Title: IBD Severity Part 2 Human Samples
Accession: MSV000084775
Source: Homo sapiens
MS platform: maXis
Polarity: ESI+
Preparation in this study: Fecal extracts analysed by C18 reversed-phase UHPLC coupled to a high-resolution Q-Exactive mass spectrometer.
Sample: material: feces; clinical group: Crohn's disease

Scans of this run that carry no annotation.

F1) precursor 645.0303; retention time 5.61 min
<moz>133.0865 124.0812 89.0607 177.1137 232.1286 188.1014 210.1165 221.1372 166.0917 643.2603 80.0537 254.1407 155.1010 113.0607 437.2330 117.0932 71.0497 349.1804</moz>
<rel_int>100 53 39 35 22 21 16 16 15 15 14 14 12 11 10 10 10 9</rel_int>

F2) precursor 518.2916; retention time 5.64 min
<moz>467.2693 449.2606 431.2462 413.2349 432.2537 395.2285 468.2710 450.2609 414.2414 89.0610 396.2292 469.2693 415.2575 451.2579 417.2102 240.1235</moz>
<rel_int>100 70 68 38 30 25 24 17 11 10 10 7 5 5 4 3</rel_int>

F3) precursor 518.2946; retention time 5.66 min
<moz>467.2662 431.2463 449.2584 413.2350 468.2720 432.2486 395.2237 414.2354 450.2643 133.0886 469.2843 451.2646 477.2635 497.0044 233.0708</moz>
<rel_int>100 75 71 39 25 25 14 13 13 10 7 7 6 6 6</rel_int>

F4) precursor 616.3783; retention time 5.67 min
<moz>133.0878 89.0597 166.0892 124.0795 146.0936 188.1063 102.0696 210.1166 177.1139 80.0554 175.0987 155.1006 117.0932 505.2768 437.2458 413.7035 144.0790 495.2896</moz>
<rel_int>100 66 49 35 33 33 31 28 27 24 23 21 20 20 20 18 18 17</rel_int>

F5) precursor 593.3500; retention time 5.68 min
<moz>180.1032 303.1698 89.0604 133.0879 124.0805 102.0689 304.1778 177.1117 343.1641 210.1216 87.0450 190.1190 144.0758 134.0915 166.0909 142.9394 182.0380 569.3178</moz>
<rel_int>100 24 24 20 20 18 17 17 15 14 14 13 12 11 9 8 7 7</rel_int>

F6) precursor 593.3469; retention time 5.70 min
<moz>180.1025 303.1711 181.1036 304.1724 468.2468 343.1685 89.0611 133.0855 344.1745 102.0684 144.0773 469.2505 87.0440 345.1778 73.0296 305.1766 177.1156 80.0538</moz>
<rel_int>100 45 18 15 14 13 9 7 6 6 5 5 5 5 4 4 3 3</rel_int>

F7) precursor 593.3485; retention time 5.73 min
<moz>180.1027 303.1714 304.1744 343.1655 181.1070 344.1726 468.2494 124.0768 469.2512 89.0599 133.0867 345.1759 102.0687 144.0783 305.1776</moz>
<rel_int>100 60 12 11 10 9 9 7 3 2 2 2 1 1 1</rel_int>

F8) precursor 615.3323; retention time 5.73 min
<moz>313.1525 325.1530 202.0854 326.1585 314.1560 133.0872 89.0611 124.0805 490.2354 180.1043 146.0936 177.1136 221.1366 166.0895 117.0917 315.1617 146.0588 281.1585</moz>
<rel_int>100 75 39 21 21 19 18 13 12 12 11 10 7 7 7 6 6 5</rel_int>

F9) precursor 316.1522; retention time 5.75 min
<moz>180.1020 124.0773 240.0556 204.0354 138.0957 222.0440 182.1117 181.1069 218.0541 134.0158 224.0558 120.0809 192.0392 232.0459 209.9376</moz>
<rel_int>100 23 22 13 10 8 8 7 6 6 5 5 5 5 5</rel_int>

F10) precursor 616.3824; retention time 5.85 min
<moz>133.0862 493.1955 89.0601 102.0682 511.2039 144.0775 124.0815 177.1132 210.1143 188.1021 325.1641 513.2014 73.0293 175.0954 80.0559 613.3611 232.1318 413.2330</moz>
<rel_int>100 56 45 43 39 32 30 28 27 24 19 18 18 17 16 15 15 15</rel_int>

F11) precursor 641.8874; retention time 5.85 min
<moz>133.0864 124.0807 177.1134 168.1048 102.0681 166.0869 219.1257 146.0932 99.9874 221.1395 188.1071 149.0856 582.3279</moz>
<rel_int>100 47 41 26 23 19 13 13 12 11 10 10 10</rel_int>

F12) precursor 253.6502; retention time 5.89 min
<moz>224.1258 215.1207 206.1135 187.1039 178.1035 95.0861 171.1155 196.1105 131.0871 177.0912 181.0882 161.1355 84.9598 112.9913 119.0846 211.1503 197.1073 121.0998</moz>
<rel_int>100 45 24 11 10 10 10 10 9 9 8 7 7 7 6 6 6 6</rel_int>

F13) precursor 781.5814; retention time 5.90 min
<moz>373.2752 355.2638 391.2831 374.2756 356.2672 337.2542 392.2912 338.2594 357.2701 375.2860 177.1151 448.2503 133.0848 159.1163 168.1090 319.2409 393.2933 163.1489</moz>
<rel_int>100 74 36 26 18 16 9 4 4 3 3 2 2 2 2 2 2 2</rel_int>

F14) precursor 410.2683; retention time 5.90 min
<moz>355.2626 337.2532 373.2755 356.2643 338.2564 319.2404 374.2738 161.1301 227.1784 357.2752 385.0624 173.1355 241.1590 213.1663 195.1186 370.8773 159.1203 203.1422</moz>
<rel_int>100 56 40 23 17 17 12 9 9 8 8 7 7 7 6 6 6 6</rel_int>

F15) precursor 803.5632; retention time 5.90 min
<moz>413.2662 414.2700 415.2750 431.2792 373.2733 414.2169 181.0879 416.2744 297.0050 391.2869 99.0439</moz>
<rel_int>100 29 10 3 2 2 1 1 1 1 1</rel_int>

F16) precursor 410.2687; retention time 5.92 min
<moz>355.2614 337.2553 356.2674 373.2757 199.1464 191.1453 121.1030 338.2562 247.1653 173.1341 107.0866 195.1361 225.1751 249.1805 338.6808</moz>
<rel_int>100 37 30 30 12 11 9 8 8 8 7 7 7 6 6</rel_int>

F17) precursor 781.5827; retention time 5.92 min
<moz>373.2744 355.2627 391.2856 374.2797 356.2690 337.2541 392.2870 375.2765 357.2717 165.1281 246.1983 203.1525 700.5795 441.2150</moz>
<rel_int>100 87 62 43 26 24 10 10 6 5 4 4 4 4</rel_int>

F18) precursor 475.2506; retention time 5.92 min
<moz>447.2417 429.2309 448.2467 465.2552 431.2566 413.2356 430.2286 449.2697 466.2554 219.1227 438.2423</moz>
<rel_int>100 41 15 15 12 11 8 7 7 5 5</rel_int>

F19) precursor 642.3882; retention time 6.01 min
<moz>133.0882 177.1114 89.0593 102.0687 419.2244 144.0761 188.1011 73.0298 166.0912 117.0919 254.1453 124.0763</moz>
<rel_int>100 84 70 47 42 40 38 37 33 29 29 28</rel_int>

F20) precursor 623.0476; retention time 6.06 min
<moz>540.0060 477.9904 558.0182 475.9933 393.9718 455.9908 413.9757 415.9731 541.0094 331.9529 457.9857 353.9575 351.9600 478.9986</moz>
<rel_int>100 40 29 23 20 17 15 14 13 11 7 6 6 5</rel_int>

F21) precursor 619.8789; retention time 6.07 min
<moz>540.0067 477.9880 558.0153 475.9933 415.9712 455.9874 393.9739 541.0096 413.9768 331.9550 333.9503 133.0854 351.9590 125.9919 289.9471 395.9702 411.9820 457.9839</moz>
<rel_int>100 32 26 15 13 13 12 9 8 7 5 4 4 4 4 4 4 3</rel_int>

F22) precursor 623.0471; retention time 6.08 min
<moz>540.0063 558.0152 477.9887 393.9727 455.9886 475.9953 415.9727 541.0092 331.9556 413.9755 351.9591 478.9943 457.9871 542.0104</moz>
<rel_int>100 36 35 20 20 18 13 12 12 10 7 5 5 5</rel_int>

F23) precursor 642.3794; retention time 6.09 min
<moz>124.0807 89.0613 133.0875 210.1208 232.1354 144.0785 177.1102 188.1025 166.0879 146.0961 111.0739 260.1430 561.4014 265.1448 199.1260 415.2495 437.1871 259.8842</moz>
<rel_int>100 99 84 55 49 44 42 39 38 35 33 25 25 25 24 24 24 23</rel_int>

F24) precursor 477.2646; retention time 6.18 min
<moz>449.2574 431.2480 413.2360 450.2605 432.2513 467.2671 395.2248 414.2406 468.2694 451.2608 396.2313 433.2525 357.2775 453.2559 415.2454 469.2682 435.2385</moz>
<rel_int>100 70 28 27 20 13 12 6 6 5 4 3 2 2 1 1 1</rel_int>

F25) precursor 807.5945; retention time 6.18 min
<moz>415.2825 416.2851 433.2926 357.2797 434.2962 358.2824 417.2880 449.2585 805.5247 431.2469 359.2878 787.5132</moz>
<rel_int>100 29 23 17 6 4 4 3 2 2 1 1</rel_int>

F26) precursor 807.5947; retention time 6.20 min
<moz>415.2826 416.2860 433.2926 357.2796 417.2892 358.2843 434.2947 805.5275 449.2564 787.5196 431.2469 467.2685 359.2849 435.3079</moz>
<rel_int>100 29 20 12 6 5 5 3 2 2 2 1 1 1</rel_int>

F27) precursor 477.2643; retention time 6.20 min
<moz>449.2570 431.2474 450.2604 413.2374 432.2507 467.2682 395.2263 414.2407 451.2611 433.2506 468.2713 396.2331 453.2522 415.2443 469.2760 357.2772</moz>
<rel_int>100 62 23 22 21 18 12 6 4 3 3 2 2 1 1 1</rel_int>

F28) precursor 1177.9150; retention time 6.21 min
<moz>357.2795 375.2908 358.2816 785.5919 786.5991 376.2952 393.2968 749.5734 787.5961 767.5767 394.3036 750.5750 359.2800 339.2695 788.6064 768.5939 751.6027</moz>
<rel_int>100 37 25 24 12 9 7 5 5 3 3 3 3 2 2 1 1</rel_int>

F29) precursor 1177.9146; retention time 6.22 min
<moz>357.2793 375.2888 358.2827 785.5934 786.5983 376.2922 393.3000 749.5797 359.2865 394.3094 787.5988 339.2711 767.5798 750.5722 788.5990 377.2904 768.5876 340.2629</moz>
<rel_int>100 29 26 21 16 11 9 6 6 4 2 2 2 2 2 1 1 1</rel_int>

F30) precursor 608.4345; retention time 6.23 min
<moz>357.2785 358.2825 449.2575 415.2817 431.2468 467.2738 450.2566 133.0887 433.2771 144.0752 194.8570 149.1364 432.2523 161.1314 122.0629 359.2722 561.1969 89.0633</moz>
<rel_int>100 39 35 25 16 10 7 6 6 6 6 6 5 4 4 4 4 4</rel_int>

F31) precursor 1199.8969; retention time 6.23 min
<moz>415.2824 807.5783 416.2825 433.2912 808.5790 434.3017 809.5912 417.2932 357.2834 599.9072</moz>
<rel_int>100 47 31 31 21 7 6 4 3 3</rel_int>

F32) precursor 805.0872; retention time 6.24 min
<moz>415.2816 433.2914 416.2855 357.2807 434.2931 358.2824 787.5207 417.2938 575.3814 723.6469 199.1155 435.3016 410.3249 769.0448</moz>
<rel_int>100 24 23 8 6 4 2 2 1 1 1 1 1 1</rel_int>

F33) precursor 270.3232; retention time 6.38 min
<moz>186.2226 102.1286 184.2053 187.2259 123.0876 100.1145 158.9265 157.0115 84.9614</moz>
<rel_int>100 24 13 10 7 7 5 5 5</rel_int>

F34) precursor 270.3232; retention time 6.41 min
<moz>186.2222 187.2238 184.2074 102.1287 100.1131 84.9593 160.9218 114.1295 114.9275 75.0264</moz>
<rel_int>100 15 14 13 6 6 4 4 3 3</rel_int>

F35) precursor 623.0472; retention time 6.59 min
<moz>540.0055 558.0157 477.9897 393.9697 455.9886 475.9959 541.0087 415.9712 413.9754 351.9579 289.9442 457.9823 331.9564</moz>
<rel_int>100 32 30 17 16 16 12 9 9 8 7 6 4</rel_int>

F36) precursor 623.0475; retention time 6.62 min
<moz>540.0067 477.9901 558.0197 475.9930 393.9721 455.9870 413.9797 331.9574 415.9768 457.9867 541.0126 289.9452 269.9391 351.9615 478.9842 353.9557 559.0213</moz>
<rel_int>100 37 29 19 17 16 12 9 8 8 7 7 7 6 5 5 4</rel_int>

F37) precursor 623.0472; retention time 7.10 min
<moz>540.0069 558.0170 477.9894 475.9933 393.9704 455.9871 415.9731 541.0069 413.9772 331.9511 351.9596 353.9538</moz>
<rel_int>100 36 30 22 21 17 14 14 11 8 8 6</rel_int>

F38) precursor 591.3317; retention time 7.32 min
<moz>301.1562 180.1034 303.1679 302.1607 133.0876 466.2295 273.1635 181.1038 99.9878</moz>
<rel_int>100 44 26 21 8 6 5 5 5</rel_int>

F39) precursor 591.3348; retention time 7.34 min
<moz>301.1554 180.1014 303.1682 302.1565 466.2311 133.0858 273.1621 324.8891 124.0784 299.1398 304.1734 305.1681</moz>
<rel_int>100 31 15 15 12 11 6 5 4 4 4 3</rel_int>

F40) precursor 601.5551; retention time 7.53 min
<moz>265.2536 247.2435 283.2643 266.2552 209.1890 149.1316 284.2665 171.1372 213.1877 125.0983 181.1582 167.1436 227.2065 163.1485 157.1249 139.1134 199.1644 111.0832</moz>
<rel_int>100 73 65 24 22 13 13 11 11 10 10 10 10 9 9 9 9 8</rel_int>

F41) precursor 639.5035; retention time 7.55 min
<moz>357.2316 339.2209 375.2414 358.2368 321.2114 340.2263 376.2451 359.2309 177.1123 322.2098 508.0765 345.2325 483.1744</moz>
<rel_int>100 70 48 18 12 10 8 3 3 3 2 2 2</rel_int>

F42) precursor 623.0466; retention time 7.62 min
<moz>540.0059 477.9903 558.0164 475.9951 393.9723 415.9737 455.9891 541.0126 413.9773 457.9829 331.9538 351.9616</moz>
<rel_int>100 37 32 18 15 15 14 12 11 8 7 6</rel_int>

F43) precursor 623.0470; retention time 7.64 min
<moz>540.0057 477.9891 558.0165 475.9919 393.9700 455.9845 331.9528 413.9768 415.9703 541.0118 351.9583 457.9844 478.9953</moz>
<rel_int>100 41 41 25 20 15 13 12 11 11 8 7 6</rel_int>

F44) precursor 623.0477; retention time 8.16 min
<moz>540.0054 558.0173 477.9906 455.9884 393.9707 475.9947 413.9778 541.0060 457.9848 331.9537 415.9744 351.9609 289.9448 353.9544 125.9910 391.9782</moz>
<rel_int>100 38 35 17 17 17 16 16 9 9 8 7 6 6 6 5</rel_int>

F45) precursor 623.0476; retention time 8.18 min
<moz>540.0074 558.0163 477.9899 475.9919 393.9715 455.9882 413.9751 541.0079 415.9765 351.9632 457.9886 331.9508 478.9868 289.9443 395.9690</moz>
<rel_int>100 34 33 24 20 16 15 11 9 8 8 7 6 6 5</rel_int>

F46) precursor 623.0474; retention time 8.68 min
<moz>540.0054 477.9913 558.0172 393.9698 455.9885 475.9944 415.9762 541.0078 413.9765 351.9638 331.9523 457.9857 478.9840 329.9611 125.9934</moz>
<rel_int>100 37 33 21 19 19 15 15 14 11 10 6 6 5 5</rel_int>

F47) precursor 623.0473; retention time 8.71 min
<moz>540.0064 477.9896 558.0161 455.9868 393.9705 475.9942 415.9712 541.0068 413.9750 289.9446 351.9615 331.9516 353.9538 478.9857 333.9522 269.9362 457.9809</moz>
<rel_int>100 31 29 20 17 16 15 13 9 9 8 8 7 6 6 5 5</rel_int>

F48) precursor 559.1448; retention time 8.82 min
<moz>184.8895 357.0707 446.8450</moz>
<rel_int>100 99 80</rel_int>

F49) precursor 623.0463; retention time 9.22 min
<moz>540.0065 477.9870 558.0192 475.9910 455.9867 393.9705 413.9743 541.0103 415.9741 289.9438 353.9550 331.9537 351.9586 333.9484 269.9365 457.9825 416.9647 559.0235</moz>
<rel_int>100 37 30 21 19 18 14 14 10 7 7 6 6 5 4 4 4 4</rel_int>

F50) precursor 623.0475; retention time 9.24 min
<moz>540.0061 477.9910 558.0173 455.9886 475.9931 393.9732 541.0071 415.9748 351.9633 413.9789 289.9456 331.9558 559.0232 457.9861 395.9716 353.9541</moz>
<rel_int>100 36 27 25 17 16 13 9 8 7 6 6 5 5 4 4</rel_int>

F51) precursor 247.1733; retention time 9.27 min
<moz>124.0873 148.0883 125.0917 66.0341 108.0647 107.0612 116.9713 194.8666</moz>
<rel_int>100 18 12 9 6 5 4 4</rel_int>

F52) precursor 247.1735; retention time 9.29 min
<moz>124.0869 148.0857 83.0610 125.0891 107.0609</moz>
<rel_int>100 16 12 5 3</rel_int>

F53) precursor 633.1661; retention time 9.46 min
<moz>225.0659 226.0646 358.0691 301.0551 149.0521 223.0636 355.0696 357.0696</moz>
<rel_int>100 97 96 92 86 85 81 79</rel_int>

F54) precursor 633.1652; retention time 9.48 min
<moz>357.0719 355.0723 223.0632 356.0709 358.0677 301.0652 281.0578 346.7898 299.0642 80.9477 285.0155 225.0609 277.1039 373.0951</moz>
<rel_int>100 70 67 50 43 38 37 35 32 31 31 30 26 25</rel_int>

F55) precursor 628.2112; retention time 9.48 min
<moz>355.0717 223.0646 356.0690 281.0535 371.1012 285.0097 73.0468 359.0314 266.9995 372.1038 297.0828 286.0118 299.0575 357.0724 625.0363 373.1010 287.0121 224.0659</moz>
<rel_int>100 64 48 38 35 31 30 25 23 22 21 21 18 17 16 15 14 13</rel_int>

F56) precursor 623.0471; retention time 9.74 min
<moz>540.0065 477.9904 558.0163 393.9736 455.9894 475.9963 415.9751 413.9756 541.0107 331.9542 559.0253 351.9604 125.9924 353.9535</moz>
<rel_int>100 29 27 19 16 14 13 9 7 7 6 5 5 5</rel_int>

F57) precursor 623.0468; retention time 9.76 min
<moz>540.0062 477.9894 558.0199 455.9900 475.9969 393.9715 413.9751 415.9729 541.0055 351.9622 331.9519 333.9533 269.9373 478.9912 125.9920 373.9622</moz>
<rel_int>100 30 29 21 15 14 14 12 11 8 7 5 4 4 4 4</rel_int>

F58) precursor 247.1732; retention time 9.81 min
<moz>124.0875 148.0871 107.0619 83.0606 165.1134 80.9493 76.9325 149.0861</moz>
<rel_int>100 22 19 18 5 5 5 4</rel_int>

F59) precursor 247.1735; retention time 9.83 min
<moz>124.0875 148.0874 107.0592 83.0616 125.0916 165.1152 76.9343 232.8719 59.9305 204.8663 62.9294</moz>
<rel_int>100 15 11 10 7 5 5 4 3 3 3</rel_int>

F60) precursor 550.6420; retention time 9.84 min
<moz>80.9481 284.8153 90.9762 184.8890 298.3457 115.9637 123.0426 218.9203 82.9456 181.0863 117.9607 547.3405 265.1019 206.8950 355.0646 253.1046 548.6062 216.9235</moz>
<rel_int>100 48 31 31 26 24 22 22 19 18 18 17 15 15 15 15 15 14</rel_int>
